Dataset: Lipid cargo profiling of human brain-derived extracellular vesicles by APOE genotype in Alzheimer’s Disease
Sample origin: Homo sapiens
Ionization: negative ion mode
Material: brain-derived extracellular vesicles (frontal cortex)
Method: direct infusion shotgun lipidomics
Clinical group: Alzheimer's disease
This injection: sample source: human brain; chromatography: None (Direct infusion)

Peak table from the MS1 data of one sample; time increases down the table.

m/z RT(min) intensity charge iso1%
818.584 0.31 7.5e4 - -
877.676 0.31 6.2e4 - -
916.523 0.31 5.0e4 - -
915.646 0.31 4.9e4 - -
594.380 0.31 4.2e4 - -
786.854 0.31 4.2e4 - -
896.494 0.31 3.9e4 - -
842.629 0.32 5.2e4 - -
652.394 0.32 4.8e4 - -
664.349 0.33 5.8e4 - -
871.519 0.33 5.8e4 - -
770.366 0.33 5.7e4 - -
811.571 0.33 5.5e4 - -
638.369 0.33 5.0e4 - -
637.356 0.33 4.0e4 - -
725.940 0.34 5.9e4 - -
602.531 0.34 5.4e4 - -
757.505 0.34 4.2e4 - -
667.946 0.35 7.0e4 - -
670.593 0.35 6.8e4 - -
697.413 0.35 5.8e4 - -
822.636 0.35 4.5e4 - -
699.479 0.37 4.8e4 - -
859.665 0.37 7.5e4 - -
780.571 0.37 5.8e4 - -
696.608 0.38 7.7e4 - -
827.564 0.38 7.1e4 - -
778.519 0.38 7.0e4 - -
674.369 0.38 6.0e4 - -
851.529 0.38 5.7e4 - -
865.505 0.38 4.8e4 - -
804.541 0.38 4.5e4 - -
645.121 0.38 4.1e4 - -
599.530 0.39 7.9e4 - -
836.398 0.39 7.4e4 - -
870.517 0.39 6.5e4 - -
797.519 0.39 6.1e4 - -
799.534 0.39 5.4e4 - -
741.506 0.39 5.1e4 - -
730.232 0.39 4.9e4 - -
889.675 0.40 6.8e4 - -
845.613 0.40 6.7e4 - -
699.292 0.40 6.2e4 - -
651.951 0.40 6.1e4 - -
659.521 0.40 4.7e4 - -
862.611 0.40 4.5e4 - -
754.577 0.40 4.4e4 - -
745.505 0.41 7.7e4 - -
899.533 0.41 7.0e4 1 89
795.520 0.41 6.5e4 - -
812.510 0.41 6.5e4 - -
800.509 0.41 6.2e4 - -
868.537 0.41 5.7e4 - -
659.540 0.41 5.6e4 - -
694.476 0.41 5.4e4 - -
942.930 0.41 5.0e4 - -
936.941 0.41 5.0e4 - -
729.565 0.41 4.9e4 - -
632.205 0.41 4.7e4 - -
735.523 0.41 4.7e4 - -
893.540 0.42 7.6e4 - -
793.560 0.42 6.1e4 - -
898.547 0.42 6.1e4 - -
606.380 0.42 5.8e4 - -
867.524 0.42 5.6e4 - -
568.958 0.42 5.5e4 - -
742.499 0.42 5.2e4 - -
564.341 0.42 4.8e4 - -
828.505 0.42 4.7e4 - -
710.624 0.44 6.5e4 - -
863.641 0.44 6.5e4 - -
699.480 0.44 6.4e4 - -
819.538 0.44 6.2e4 - -
763.512 0.44 6.1e4 - -
858.625 0.44 5.7e4 - -
620.945 0.44 4.6e4 - -
744.521 0.44 7.9e4 - -
676.949 0.44 7.6e4 - -
875.660 0.44 7.0e4 - -
918.666 0.44 6.6e4 - -
752.561 0.44 6.5e4 - -
805.523 0.44 6.3e4 - -
770.366 0.44 5.7e4 - -
850.668 0.44 5.7e4 - -
838.597 0.44 5.7e4 - -
671.467 0.44 5.3e4 - -
571.499 0.44 5.2e4 - -
955.542 0.44 4.9e4 - -
760.553 0.45 7.3e4 - -
767.940 0.45 5.8e4 - -
589.499 0.45 5.0e4 - -
687.275 0.45 5.0e4 - -
841.539 0.47 4.1e4 - -
754.540 0.48 7.0e4 - -
922.660 0.48 4.3e4 - -
899.533 0.49 5.7e4 - -
776.438 0.49 5.3e4 - -
687.609 0.49 5.2e4 - -
835.629 0.50 7.1e4 - -
661.549 0.50 5.5e4 - -
